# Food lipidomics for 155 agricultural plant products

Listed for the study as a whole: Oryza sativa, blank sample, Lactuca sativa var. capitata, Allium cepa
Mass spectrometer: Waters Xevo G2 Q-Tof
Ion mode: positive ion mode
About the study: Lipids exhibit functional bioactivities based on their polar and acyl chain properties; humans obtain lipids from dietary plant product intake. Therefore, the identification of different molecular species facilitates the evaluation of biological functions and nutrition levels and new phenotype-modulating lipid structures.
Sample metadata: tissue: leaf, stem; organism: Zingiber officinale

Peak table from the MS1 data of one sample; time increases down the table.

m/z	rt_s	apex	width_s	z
207.1566	590	4.4e2	2	-
114.0920	590	3.6e2	7	-
169.1327	591	1.0e3	8	-
871.5738	591	4.6e2	5	1
1020.8643	591	1.2e3	2	-
1021.8848	591	6.3e2	2	-
1039.0101	591	3.3e2	1	-
932.8627	592	5.1e2	2	-
758.5604	592	4.7e2	4	-
1039.9947	592	4.6e2	2	-
400.4204	592	3.5e2	2	-
970.8844	593	6.4e2	3	-
690.5001	593	6.3e2	4	-
398.3808	593	4.5e2	2	-
716.5310	593	4.4e2	2	-
846.8079	593	3.6e2	2	-
392.2958	593	3.4e2	3	-
183.1496	594	6.7e2	5	-
190.9548	594	6.1e2	4	-
151.1219	594	5.1e2	5	-
893.5481	594	4.2e2	2	-
871.5798	594	5.0e2	3	-
427.3791	594	4.2e2	4	-
894.8435	594	3.4e2	1	-
932.8749	595	6.7e2	4	-
128.1057	595	5.7e2	17	-
188.9558	595	5.3e2	3	-
1500.4130	595	4.7e2	1	-
932.8311	595	4.1e2	2	-
114.0910	595	3.5e2	3	-
147.9308	595	1.0e3	7	-
819.8136	595	5.5e2	1	-
690.5018	595	5.4e2	4	-
933.8659	596	7.2e2	4	-
125.1095	596	6.5e2	2	-
715.5291	596	3.8e2	2	-
398.3910	596	3.5e2	2	-
139.1228	596	3.3e2	3	-
125.1058	597	4.5e2	5	-
714.5232	597	3.6e2	2	-
